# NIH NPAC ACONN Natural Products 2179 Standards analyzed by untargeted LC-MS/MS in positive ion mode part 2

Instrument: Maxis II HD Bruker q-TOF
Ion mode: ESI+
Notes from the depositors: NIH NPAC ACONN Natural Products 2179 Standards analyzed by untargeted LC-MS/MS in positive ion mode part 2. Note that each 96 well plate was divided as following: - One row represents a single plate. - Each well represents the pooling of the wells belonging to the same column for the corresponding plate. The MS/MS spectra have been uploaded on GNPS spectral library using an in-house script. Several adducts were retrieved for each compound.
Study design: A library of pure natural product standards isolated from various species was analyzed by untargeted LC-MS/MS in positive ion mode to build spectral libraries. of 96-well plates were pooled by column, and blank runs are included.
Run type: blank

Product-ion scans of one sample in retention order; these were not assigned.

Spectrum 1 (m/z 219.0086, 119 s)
159.007 / 100.0%
143.982 / 32.0%
140.996 / 23.7%
122.985 / 6.8%
134.955 / 4.1%
97.009 / 4.0%
144.988 / 4.0%
159.096 / 3.6%
99.004 / 3.4%
89.965 / 3.3%

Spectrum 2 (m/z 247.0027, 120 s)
186.928 / 100.0%
159.005 / 98.5%
171.904 / 84.3%
187.002 / 72.9%
143.009 / 52.1%
125.000 / 50.5%
143.983 / 42.5%
189.915 / 31.4%
168.919 / 26.8%
168.989 / 21.8%

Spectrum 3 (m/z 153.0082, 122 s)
97.006 / 100.0%
78.994 / 51.9%
141.019 / 19.8%
88.991 / 18.8%
126.998 / 18.4%
140.980 / 17.9%
104.993 / 14.7%
104.961 / 13.3%
139.002 / 11.8%
109.008 / 11.6%

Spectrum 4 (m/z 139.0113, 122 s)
97.007 / 100.0%
86.004 / 40.5%
95.009 / 22.3%
122.969 / 16.0%
104.959 / 15.6%
106.006 / 14.6%
100.998 / 14.3%
76.997 / 14.1%
95.997 / 10.2%
87.989 / 10.0%

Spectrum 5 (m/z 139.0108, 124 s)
97.006 / 100.0%
77.987 / 40.2%
79.019 / 28.3%
118.016 / 22.8%
104.013 / 14.1%
89.999 / 12.6%
120.950 / 12.5%
90.980 / 12.4%
116.005 / 10.1%
100.981 / 9.8%

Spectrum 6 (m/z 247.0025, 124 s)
159.006 / 100.0%
171.906 / 40.6%
187.001 / 37.8%
186.927 / 37.5%
153.892 / 30.0%
168.990 / 25.4%
143.011 / 23.7%
168.916 / 20.0%
125.001 / 19.2%
140.996 / 18.9%

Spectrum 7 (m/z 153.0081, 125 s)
97.007 / 100.0%
78.995 / 84.0%
101.017 / 48.4%
141.980 / 27.7%
141.016 / 24.8%
140.978 / 24.0%
88.955 / 18.2%
104.995 / 16.9%
132.011 / 16.4%
139.000 / 15.0%

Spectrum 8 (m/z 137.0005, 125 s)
95.998 / 100.0%
86.992 / 77.0%
116.004 / 41.8%
77.985 / 39.1%
95.007 / 36.3%
125.007 / 18.0%
97.006 / 17.5%
103.998 / 15.9%
108.095 / 15.2%
90.984 / 12.6%

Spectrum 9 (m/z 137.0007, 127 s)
95.008 / 100.0%
86.994 / 89.3%
104.013 / 87.2%
95.998 / 76.9%
86.002 / 53.4%
77.986 / 44.3%
125.008 / 23.7%
78.986 / 22.4%
96.999 / 19.7%
86.977 / 15.8%

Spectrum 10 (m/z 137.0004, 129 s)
86.994 / 100.0%
95.008 / 88.8%
95.997 / 74.2%
104.014 / 65.4%
86.003 / 27.4%
77.986 / 25.6%
116.004 / 22.5%
87.927 / 12.4%
95.074 / 12.0%
71.005 / 10.5%

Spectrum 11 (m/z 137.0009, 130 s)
95.009 / 100.0%
86.992 / 71.9%
95.999 / 49.5%
104.015 / 48.4%
77.987 / 20.1%
86.003 / 14.4%
116.994 / 11.2%
99.002 / 7.7%
116.003 / 7.3%
103.986 / 6.0%

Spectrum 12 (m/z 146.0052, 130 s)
95.011 / 100.0%
95.998 / 40.1%
104.013 / 37.0%
86.004 / 33.0%
86.992 / 32.1%
90.948 / 29.8%
108.960 / 22.4%
99.004 / 15.6%
112.981 / 14.6%
85.902 / 14.5%

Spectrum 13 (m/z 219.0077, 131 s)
159.008 / 100.0%
143.981 / 39.6%
140.997 / 16.8%
125.971 / 10.0%
97.006 / 8.8%
134.958 / 6.5%
99.005 / 5.6%
200.993 / 4.2%
160.016 / 4.0%
152.947 / 4.0%

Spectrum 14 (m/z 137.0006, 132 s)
95.009 / 100.0%
95.999 / 70.4%
86.992 / 65.4%
104.012 / 56.8%
125.011 / 32.4%
77.987 / 29.9%
86.002 / 24.2%
116.006 / 16.7%
108.010 / 12.7%
97.004 / 10.0%

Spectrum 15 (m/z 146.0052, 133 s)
95.009 / 100.0%
104.013 / 93.4%
86.001 / 68.7%
95.997 / 62.7%
86.992 / 58.7%
77.987 / 45.1%
134.921 / 43.5%
108.991 / 38.1%
72.934 / 33.8%
95.073 / 25.6%

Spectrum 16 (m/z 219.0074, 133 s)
159.007 / 100.0%
143.984 / 30.1%
140.996 / 23.3%
125.972 / 14.7%
134.955 / 10.1%
99.002 / 5.3%
219.011 / 5.0%
80.989 / 4.2%
100.947 / 4.0%
152.968 / 4.0%

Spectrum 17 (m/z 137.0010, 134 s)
95.009 / 100.0%
104.014 / 64.0%
86.991 / 55.7%
95.999 / 47.9%
86.004 / 43.2%
116.006 / 17.7%
87.999 / 12.0%
77.987 / 10.0%
96.996 / 9.2%
99.008 / 7.0%

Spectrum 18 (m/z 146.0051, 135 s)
95.007 / 100.0%
104.014 / 90.9%
95.995 / 90.2%
90.947 / 61.9%
77.987 / 34.9%
86.004 / 33.1%
132.954 / 30.1%
135.922 / 25.8%
85.966 / 23.7%
106.920 / 22.9%

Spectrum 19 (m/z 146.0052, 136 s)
96.000 / 100.0%
86.989 / 94.8%
104.013 / 68.4%
95.009 / 61.9%
90.947 / 46.9%
134.920 / 37.5%
97.002 / 28.9%
138.927 / 28.0%
116.006 / 24.4%
136.917 / 24.1%

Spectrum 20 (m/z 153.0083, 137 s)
97.004 / 100.0%
78.996 / 43.8%
123.007 / 19.3%
109.012 / 19.0%
122.972 / 16.1%
104.996 / 14.9%
90.945 / 13.3%
141.013 / 13.3%
138.997 / 8.6%
88.989 / 8.1%

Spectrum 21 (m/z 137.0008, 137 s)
104.014 / 100.0%
95.010 / 62.7%
86.001 / 57.2%
86.993 / 55.1%
95.999 / 50.8%
77.988 / 31.4%
116.005 / 26.1%
76.997 / 19.9%
125.013 / 12.4%
99.003 / 10.0%

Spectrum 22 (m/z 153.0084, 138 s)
97.008 / 100.0%
78.996 / 29.5%
140.977 / 20.3%
74.927 / 15.8%
141.988 / 15.6%
79.023 / 14.0%
141.017 / 13.3%
123.005 / 11.3%
108.988 / 11.1%
92.998 / 9.6%

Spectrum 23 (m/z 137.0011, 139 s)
95.009 / 100.0%
86.004 / 58.6%
86.993 / 56.1%
95.998 / 56.0%
104.015 / 50.0%
77.986 / 27.1%
116.004 / 14.5%
96.995 / 11.8%
85.973 / 7.6%
100.002 / 7.3%

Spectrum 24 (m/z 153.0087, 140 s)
97.008 / 100.0%
78.998 / 33.0%
101.014 / 23.7%
122.970 / 20.9%
141.990 / 19.7%
96.991 / 18.6%
140.974 / 17.6%
104.994 / 15.1%
74.929 / 15.1%
90.943 / 13.9%

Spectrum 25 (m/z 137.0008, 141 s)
86.991 / 100.0%
95.999 / 72.7%
95.007 / 60.5%
76.997 / 35.4%
77.988 / 29.0%
104.016 / 25.9%
86.001 / 22.7%
116.006 / 21.7%
79.020 / 16.4%
97.001 / 11.2%

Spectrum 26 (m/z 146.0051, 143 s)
95.009 / 100.0%
95.998 / 76.5%
97.005 / 45.6%
136.914 / 37.6%
104.011 / 31.4%
86.991 / 29.9%
134.922 / 26.0%
72.933 / 25.8%
118.000 / 23.8%
91.949 / 23.7%

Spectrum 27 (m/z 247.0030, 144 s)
186.928 / 100.0%
159.006 / 98.9%
187.002 / 74.8%
143.984 / 51.9%
143.012 / 51.5%
168.989 / 46.8%
171.903 / 39.6%
168.918 / 35.7%
125.000 / 33.3%
153.893 / 24.4%

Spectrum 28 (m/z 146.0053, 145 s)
95.008 / 100.0%
95.999 / 71.6%
104.016 / 55.9%
134.919 / 49.8%
90.947 / 27.3%
86.992 / 26.8%
117.914 / 21.5%
94.989 / 17.2%
116.004 / 15.9%
86.003 / 14.7%

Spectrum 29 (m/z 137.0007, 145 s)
95.007 / 100.0%
95.998 / 86.0%
86.994 / 82.3%
104.014 / 31.8%
97.001 / 16.9%
87.931 / 16.4%
87.990 / 13.3%
77.985 / 12.4%
86.003 / 9.5%
102.951 / 9.0%

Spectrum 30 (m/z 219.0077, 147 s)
159.007 / 100.0%
143.983 / 48.2%
140.996 / 13.4%
125.974 / 7.3%
201.000 / 5.5%
97.005 / 5.1%
118.995 / 3.5%
196.960 / 3.4%
122.984 / 3.3%
160.009 / 3.3%

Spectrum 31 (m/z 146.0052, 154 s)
95.011 / 100.0%
86.992 / 96.1%
95.997 / 76.5%
104.013 / 58.2%
125.010 / 46.2%
86.002 / 44.6%
134.920 / 36.3%
100.945 / 33.5%
86.975 / 29.1%
77.989 / 28.5%

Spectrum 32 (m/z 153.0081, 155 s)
97.008 / 100.0%
123.009 / 34.7%
142.994 / 11.1%
140.974 / 11.0%
104.997 / 10.5%
78.995 / 9.9%
122.970 / 9.2%
138.991 / 9.0%
140.953 / 8.3%
110.016 / 8.1%

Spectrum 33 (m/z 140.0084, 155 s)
97.006 / 100.0%
99.003 / 77.8%
78.993 / 55.6%
90.998 / 36.0%
99.097 / 31.8%
122.963 / 30.0%
101.994 / 25.1%
124.966 / 23.8%
123.979 / 22.7%
79.020 / 20.9%

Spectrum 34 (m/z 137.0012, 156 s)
95.008 / 100.0%
95.999 / 78.1%
86.992 / 70.6%
104.014 / 51.5%
77.987 / 30.8%
86.002 / 16.1%
116.005 / 11.3%
125.010 / 9.2%
105.016 / 6.6%
76.992 / 6.3%

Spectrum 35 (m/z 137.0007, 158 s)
95.998 / 100.0%
95.008 / 71.7%
86.993 / 58.7%
104.014 / 45.2%
86.004 / 23.6%
116.008 / 17.2%
125.012 / 14.5%
77.987 / 13.6%
108.011 / 6.8%
101.999 / 4.6%

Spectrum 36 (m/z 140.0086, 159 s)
99.004 / 100.0%
97.007 / 72.0%
110.006 / 21.9%
101.991 / 21.1%
125.971 / 20.8%
88.993 / 17.8%
78.997 / 13.6%
124.964 / 11.5%
93.984 / 10.4%

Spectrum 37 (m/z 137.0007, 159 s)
95.998 / 100.0%
86.992 / 98.2%
95.008 / 84.7%
104.014 / 64.0%
86.001 / 31.2%
77.987 / 29.6%
125.013 / 11.0%
76.999 / 9.2%
116.004 / 7.8%
86.059 / 5.0%

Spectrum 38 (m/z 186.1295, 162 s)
79.020 / 100.0%
145.107 / 26.1%
97.029 / 18.2%
93.041 / 13.5%
145.983 / 13.4%
77.005 / 12.1%
70.956 / 11.7%
134.983 / 10.7%
134.967 / 10.2%
116.968 / 9.9%

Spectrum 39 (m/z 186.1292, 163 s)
79.020 / 100.0%
163.115 / 21.6%
155.957 / 16.6%
95.017 / 15.7%
143.971 / 12.0%
77.040 / 9.5%
78.013 / 9.3%
145.101 / 8.8%
146.987 / 8.2%
133.040 / 8.1%

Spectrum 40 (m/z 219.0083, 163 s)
159.007 / 100.0%
143.983 / 35.9%
219.011 / 21.2%
201.003 / 16.0%
140.995 / 12.3%
134.951 / 7.9%
158.955 / 7.3%
143.931 / 6.5%
152.965 / 6.1%
97.006 / 5.4%

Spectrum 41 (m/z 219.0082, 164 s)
159.007 / 100.0%
143.984 / 29.4%
140.995 / 15.9%
219.010 / 11.0%
134.954 / 6.2%
97.005 / 5.5%
200.999 / 5.5%
192.961 / 4.2%
98.975 / 4.1%
127.969 / 3.7%

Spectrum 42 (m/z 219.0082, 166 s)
159.006 / 100.0%
143.982 / 56.7%
140.998 / 16.5%
219.008 / 12.7%
159.999 / 6.9%
201.005 / 6.7%
158.955 / 6.7%
78.991 / 5.6%
79.021 / 5.4%
152.967 / 5.4%

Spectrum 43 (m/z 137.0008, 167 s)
86.993 / 100.0%
95.009 / 63.1%
95.998 / 56.0%
104.014 / 36.2%
86.002 / 18.8%
77.986 / 17.0%
116.007 / 13.5%
97.002 / 8.8%
76.997 / 7.4%
125.009 / 5.1%

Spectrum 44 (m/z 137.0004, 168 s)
95.008 / 100.0%
95.998 / 86.7%
86.992 / 86.5%
86.004 / 53.2%
104.014 / 35.2%
77.987 / 31.7%
77.000 / 9.6%
116.005 / 8.4%
81.975 / 6.1%
87.928 / 4.8%

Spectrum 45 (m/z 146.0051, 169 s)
95.009 / 100.0%
104.013 / 58.6%
70.958 / 52.9%
95.998 / 47.4%
116.973 / 41.7%
134.920 / 38.8%
109.989 / 31.2%
86.992 / 30.2%
125.007 / 30.0%
86.003 / 27.3%

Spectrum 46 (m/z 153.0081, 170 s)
97.008 / 100.0%
141.013 / 30.6%
140.983 / 29.4%
101.016 / 26.9%
75.024 / 23.9%
78.996 / 22.7%
74.930 / 21.3%
111.018 / 18.5%
99.004 / 17.7%
96.937 / 15.1%

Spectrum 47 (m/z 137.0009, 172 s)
95.009 / 100.0%
86.992 / 86.8%
95.998 / 85.1%
104.013 / 71.1%
77.986 / 39.1%
86.004 / 38.5%
97.001 / 23.3%
116.007 / 13.8%
87.992 / 10.2%
125.005 / 9.6%

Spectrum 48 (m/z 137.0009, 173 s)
86.993 / 100.0%
95.998 / 87.0%
95.008 / 80.7%
104.013 / 52.1%
86.002 / 27.9%
77.984 / 25.3%
116.006 / 15.5%
97.009 / 11.0%
76.997 / 10.3%
96.995 / 7.2%

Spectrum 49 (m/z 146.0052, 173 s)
95.008 / 100.0%
104.013 / 72.6%
86.988 / 57.0%
114.909 / 36.1%
102.035 / 30.8%
119.920 / 26.3%
99.004 / 25.4%
72.935 / 23.9%
125.012 / 23.3%
109.953 / 21.5%

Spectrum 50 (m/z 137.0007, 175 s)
95.009 / 100.0%
86.993 / 93.4%
95.999 / 80.2%
104.013 / 59.1%
86.004 / 48.3%
77.987 / 21.6%
116.007 / 17.0%
105.004 / 16.3%
100.940 / 10.2%
115.987 / 6.1%

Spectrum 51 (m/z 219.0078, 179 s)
159.008 / 100.0%
143.982 / 55.2%
140.997 / 11.2%
134.956 / 11.1%
122.987 / 10.8%
79.020 / 9.6%
97.006 / 6.6%
119.934 / 5.3%
90.948 / 5.0%
152.975 / 4.7%

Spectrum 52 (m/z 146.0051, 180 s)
95.009 / 100.0%
86.991 / 68.0%
104.011 / 41.5%
90.948 / 37.5%
95.999 / 36.4%
124.996 / 24.6%
86.003 / 23.4%
87.990 / 21.5%
117.007 / 20.3%
116.911 / 18.9%

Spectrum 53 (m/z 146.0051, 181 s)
104.013 / 100.0%
95.008 / 78.5%
96.001 / 32.7%
86.992 / 27.5%
109.967 / 13.3%
136.933 / 13.3%
90.946 / 11.9%
134.917 / 10.5%
113.021 / 10.3%
95.970 / 9.9%

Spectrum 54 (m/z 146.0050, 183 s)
95.011 / 100.0%
104.014 / 55.4%
86.993 / 51.9%
125.009 / 28.1%
116.006 / 24.5%
90.948 / 21.0%
79.019 / 18.1%
120.962 / 16.3%
87.984 / 16.1%
107.008 / 16.1%

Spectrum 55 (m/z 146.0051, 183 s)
104.014 / 100.0%
96.000 / 42.4%
86.003 / 42.2%
95.008 / 39.8%
77.987 / 34.7%
116.006 / 34.0%
116.909 / 21.2%
71.929 / 20.4%
116.963 / 18.6%
95.064 / 18.2%

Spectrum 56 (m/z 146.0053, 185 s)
95.010 / 100.0%
95.999 / 49.6%
86.001 / 27.7%
86.993 / 20.7%
97.002 / 19.6%
100.942 / 17.9%
77.987 / 13.7%
115.978 / 13.2%
87.992 / 12.1%
108.953 / 11.8%

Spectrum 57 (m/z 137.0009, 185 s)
86.993 / 100.0%
95.009 / 89.1%
95.998 / 69.9%
104.014 / 47.2%
86.002 / 29.4%
77.986 / 21.4%
116.007 / 17.6%
97.002 / 9.0%
107.001 / 7.2%
80.010 / 6.5%

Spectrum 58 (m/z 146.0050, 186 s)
95.008 / 100.0%
96.012 / 48.3%
86.991 / 45.4%
80.013 / 39.1%
104.013 / 31.6%
116.996 / 25.8%
116.007 / 22.5%
123.993 / 22.4%
85.998 / 21.6%
70.954 / 19.6%

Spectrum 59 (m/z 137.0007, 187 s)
95.009 / 100.0%
95.999 / 71.2%
86.992 / 69.6%
104.013 / 18.0%
77.986 / 17.5%
116.006 / 16.7%
86.004 / 11.7%
97.004 / 10.3%
87.992 / 8.9%
70.979 / 8.2%

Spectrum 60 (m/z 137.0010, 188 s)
104.014 / 100.0%
95.009 / 97.3%
95.997 / 88.8%
86.004 / 66.9%
86.991 / 56.7%
116.004 / 27.4%
77.986 / 20.4%
87.991 / 11.5%
87.929 / 10.3%
102.956 / 9.4%

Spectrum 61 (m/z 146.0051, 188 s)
104.016 / 100.0%
95.999 / 59.5%
100.943 / 32.4%
95.011 / 31.4%
134.919 / 26.2%
71.927 / 20.2%
87.942 / 19.8%
86.992 / 18.8%
89.952 / 15.4%
88.968 / 14.3%

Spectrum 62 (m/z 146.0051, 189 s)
95.009 / 100.0%
104.013 / 56.8%
86.004 / 51.6%
86.989 / 19.0%
107.002 / 18.5%
121.966 / 18.1%
125.012 / 17.7%
134.917 / 16.9%
71.928 / 14.7%
88.967 / 10.6%

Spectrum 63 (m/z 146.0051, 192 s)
95.007 / 100.0%
86.991 / 55.3%
104.013 / 27.2%
95.997 / 24.5%
85.998 / 19.9%
116.004 / 16.8%
87.998 / 13.2%
77.989 / 11.1%
86.976 / 10.8%
72.934 / 9.8%

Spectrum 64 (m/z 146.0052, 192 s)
95.008 / 100.0%
104.014 / 81.5%
86.002 / 77.9%
95.999 / 75.6%
86.992 / 72.1%
106.997 / 39.0%
70.957 / 35.2%
136.918 / 32.0%
72.933 / 27.5%
71.004 / 26.1%

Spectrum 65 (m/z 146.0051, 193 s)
95.009 / 100.0%
104.013 / 42.3%
116.910 / 38.7%
124.995 / 35.5%
116.007 / 34.6%
86.974 / 32.2%
96.000 / 24.0%
89.936 / 17.5%
122.971 / 14.7%
87.986 / 14.6%

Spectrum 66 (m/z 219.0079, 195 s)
159.006 / 100.0%
143.983 / 20.4%
140.997 / 15.2%
219.010 / 11.0%
117.001 / 10.3%
122.984 / 7.6%
152.966 / 6.9%
145.983 / 6.1%
126.965 / 5.9%
97.005 / 5.9%

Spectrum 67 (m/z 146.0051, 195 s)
104.011 / 100.0%
72.932 / 70.1%
86.990 / 70.1%
134.921 / 68.5%
69.934 / 47.8%
136.919 / 41.5%
94.924 / 40.6%
77.986 / 39.5%
86.003 / 38.8%
116.913 / 37.5%

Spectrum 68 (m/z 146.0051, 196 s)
95.008 / 100.0%
95.997 / 70.7%
104.015 / 40.9%
77.991 / 33.4%
86.992 / 26.3%
125.008 / 26.2%
106.969 / 20.7%
108.008 / 17.1%
105.010 / 16.8%
103.991 / 15.5%

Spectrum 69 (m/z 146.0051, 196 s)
86.003 / 100.0%
98.999 / 94.2%
116.002 / 56.4%
108.924 / 49.4%
88.926 / 47.9%
125.010 / 45.7%
88.911 / 44.5%
104.008 / 39.3%
120.939 / 39.3%
86.995 / 32.8%

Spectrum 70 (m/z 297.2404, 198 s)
236.984 / 100.0%
176.979 / 32.0%
174.976 / 16.9%
194.993 / 15.0%
160.997 / 13.2%
237.988 / 12.3%
218.971 / 12.0%
160.980 / 9.6%
165.039 / 9.1%
152.944 / 8.6%

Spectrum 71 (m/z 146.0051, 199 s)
95.006 / 100.0%
86.003 / 66.0%
95.998 / 64.6%
86.994 / 54.3%
121.909 / 22.9%
90.945 / 10.8%

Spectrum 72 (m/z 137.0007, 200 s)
95.009 / 100.0%
95.998 / 71.7%
86.992 / 68.0%
104.012 / 42.5%
77.987 / 39.8%
116.006 / 39.2%
86.002 / 18.3%
72.035 / 12.6%
84.121 / 12.2%
74.013 / 11.6%

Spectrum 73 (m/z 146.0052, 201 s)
104.014 / 100.0%
77.984 / 68.5%
116.005 / 54.2%
134.920 / 52.2%
95.008 / 49.7%
108.013 / 48.8%
78.976 / 40.9%
108.994 / 39.9%
86.002 / 37.5%
108.960 / 30.3%

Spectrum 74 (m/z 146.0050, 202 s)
104.015 / 100.0%
95.008 / 39.2%
95.998 / 30.7%
77.991 / 24.3%
86.004 / 23.0%
102.950 / 20.9%
117.993 / 20.0%
125.010 / 17.2%
88.916 / 16.1%
116.906 / 14.1%

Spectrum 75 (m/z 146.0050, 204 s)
95.999 / 100.0%
86.991 / 79.2%
86.003 / 68.0%
97.001 / 27.4%
116.009 / 27.4%
104.017 / 19.9%
95.008 / 19.8%
136.958 / 19.5%
108.957 / 19.3%
99.007 / 17.2%

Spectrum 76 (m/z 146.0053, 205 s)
95.008 / 100.0%
104.013 / 98.0%
95.999 / 62.4%
86.003 / 53.3%
87.996 / 48.3%
86.992 / 43.8%
87.904 / 18.0%
108.956 / 17.0%
71.955 / 13.0%
90.947 / 10.3%

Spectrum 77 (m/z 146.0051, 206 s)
95.010 / 100.0%
77.986 / 60.1%
116.004 / 58.3%
86.001 / 52.6%
86.993 / 44.0%
104.015 / 30.7%
95.999 / 30.4%
118.963 / 26.7%
80.990 / 26.3%
71.926 / 24.4%

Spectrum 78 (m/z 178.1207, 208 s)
91.054 / 100.0%
119.050 / 18.5%
78.993 / 13.8%
178.121 / 13.0%
174.987 / 12.1%
97.003 / 11.8%
118.001 / 10.0%
148.004 / 9.7%
160.983 / 9.4%
104.014 / 8.9%

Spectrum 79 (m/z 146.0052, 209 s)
95.008 / 100.0%
95.998 / 71.3%
86.993 / 38.2%
104.013 / 32.5%
116.001 / 26.0%
115.974 / 22.8%
88.968 / 13.6%
100.941 / 12.7%
77.986 / 12.1%
88.001 / 11.3%

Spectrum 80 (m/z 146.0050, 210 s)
95.008 / 100.0%
86.993 / 81.3%
104.012 / 64.2%
94.970 / 29.3%
86.000 / 26.4%
105.011 / 23.5%
77.988 / 21.4%
86.097 / 20.0%
97.000 / 18.4%
100.942 / 15.2%

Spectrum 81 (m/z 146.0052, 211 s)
95.009 / 100.0%
96.001 / 85.6%
86.994 / 69.8%
104.013 / 53.0%
77.987 / 46.6%
86.979 / 35.9%
103.984 / 29.7%
86.000 / 17.2%
81.963 / 16.3%
120.960 / 15.4%

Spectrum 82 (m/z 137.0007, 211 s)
95.009 / 100.0%
95.998 / 42.4%
104.015 / 34.8%
86.993 / 33.4%
77.988 / 12.2%
86.002 / 9.5%
87.927 / 6.6%
116.996 / 4.6%
86.948 / 4.1%
91.975 / 3.7%

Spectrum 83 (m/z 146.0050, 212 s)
86.992 / 100.0%
104.015 / 98.6%
95.009 / 66.6%
116.007 / 41.2%
90.948 / 37.2%
86.003 / 34.7%
120.961 / 30.4%
77.982 / 25.8%
95.995 / 20.9%
108.950 / 19.8%

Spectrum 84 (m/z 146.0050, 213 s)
95.006 / 100.0%
88.004 / 62.1%
71.006 / 40.1%
96.967 / 34.1%
104.013 / 28.4%
125.013 / 27.4%
76.999 / 25.1%
82.976 / 24.5%
127.974 / 11.5%

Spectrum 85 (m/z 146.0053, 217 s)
95.996 / 100.0%
77.987 / 79.9%
86.004 / 68.2%
86.991 / 48.4%
120.964 / 47.5%
78.997 / 40.8%
107.001 / 33.6%
120.941 / 29.3%
91.949 / 25.8%
90.946 / 23.0%

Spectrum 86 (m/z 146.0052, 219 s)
86.992 / 100.0%
95.010 / 95.1%
95.998 / 75.8%
104.016 / 68.4%
88.910 / 60.8%
90.949 / 29.5%
89.908 / 16.6%
98.126 / 12.6%
79.956 / 11.1%
110.940 / 10.3%

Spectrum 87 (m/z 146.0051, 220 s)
95.009 / 100.0%
86.991 / 90.8%
86.002 / 42.8%
95.999 / 38.8%
88.001 / 32.7%
97.007 / 31.3%
104.017 / 28.6%
109.984 / 18.5%
71.924 / 17.4%
118.968 / 16.2%

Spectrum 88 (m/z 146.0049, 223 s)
95.995 / 100.0%
100.941 / 94.3%
122.991 / 93.2%
118.003 / 82.9%
95.005 / 82.3%
90.945 / 78.3%
123.960 / 76.0%
86.991 / 68.6%
86.001 / 63.4%
134.920 / 57.7%

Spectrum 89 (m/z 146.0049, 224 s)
96.001 / 100.0%
95.007 / 91.7%
134.919 / 89.1%
104.014 / 65.1%
86.006 / 49.7%
87.006 / 30.3%
74.932 / 22.0%
119.999 / 21.5%
76.998 / 21.4%
97.004 / 18.5%

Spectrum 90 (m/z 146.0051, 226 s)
95.009 / 100.0%
86.993 / 73.6%
104.012 / 57.7%
114.919 / 30.9%
85.980 / 27.7%
90.990 / 21.4%
126.965 / 15.0%
72.928 / 11.8%

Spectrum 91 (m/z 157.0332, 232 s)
79.020 / 100.0%
95.009 / 25.8%
104.012 / 15.1%
86.993 / 9.9%
72.989 / 2.9%
82.008 / 2.8%
86.003 / 2.7%
88.002 / 2.1%
116.006 / 2.0%
86.878 / 1.8%

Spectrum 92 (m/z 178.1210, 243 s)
91.053 / 100.0%
178.122 / 19.8%
119.046 / 10.8%
97.004 / 6.8%
105.057 / 5.8%
84.942 / 5.0%
104.857 / 4.6%
90.938 / 4.1%
107.001 / 3.4%
96.006 / 2.8%

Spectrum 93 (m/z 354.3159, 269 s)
79.020 / 100.0%
331.308 / 80.1%
313.292 / 56.7%
295.282 / 54.7%
77.006 / 42.8%
117.071 / 37.3%
103.054 / 28.6%
147.083 / 25.6%
97.044 / 22.6%
95.045 / 19.7%

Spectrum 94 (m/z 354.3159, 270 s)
79.020 / 100.0%
117.071 / 59.5%
331.305 / 52.4%
85.046 / 47.9%
313.293 / 36.5%
115.054 / 29.0%
147.079 / 27.7%
332.296 / 17.9%
108.962 / 16.5%
99.062 / 16.4%

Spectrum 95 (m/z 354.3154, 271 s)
313.292 / 100.0%
79.020 / 84.9%
93.038 / 78.7%
331.299 / 71.1%
89.042 / 51.6%
115.055 / 49.6%
131.089 / 45.9%
111.116 / 45.5%
97.048 / 45.2%
77.038 / 40.9%

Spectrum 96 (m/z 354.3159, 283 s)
79.018 / 100.0%
75.026 / 32.4%
97.047 / 29.0%
331.313 / 28.9%
99.062 / 28.4%
97.033 / 23.9%
96.999 / 23.8%
313.293 / 19.8%
331.287 / 18.6%
77.004 / 18.0%

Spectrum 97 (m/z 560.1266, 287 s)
560.135 / 100.0%
360.063 / 3.6%
449.743 / 2.9%
415.042 / 2.6%
419.269 / 2.6%
556.604 / 2.4%
109.100 / 2.2%
533.307 / 1.7%
348.155 / 1.7%
179.071 / 1.7%

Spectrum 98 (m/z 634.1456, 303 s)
634.153 / 100.0%
224.064 / 1.0%
358.075 / 1.0%
360.062 / 0.6%
375.109 / 0.6%
359.069 / 0.6%
303.050 / 0.6%
300.062 / 0.6%
302.060 / 0.6%

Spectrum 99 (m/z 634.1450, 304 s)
225.055 / 100.0%
73.045 / 92.5%
373.103 / 79.2%
357.075 / 78.8%
547.234 / 77.6%
184.884 / 72.8%
428.749 / 68.2%
299.086 / 66.3%
358.065 / 66.3%
208.900 / 64.8%

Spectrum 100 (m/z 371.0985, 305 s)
285.010 / 100.0%
91.056 / 54.8%
268.982 / 40.1%
355.070 / 26.2%
299.064 / 23.3%
283.035 / 21.0%
149.046 / 18.0%
92.054 / 11.5%
184.891 / 11.5%
270.976 / 9.7%
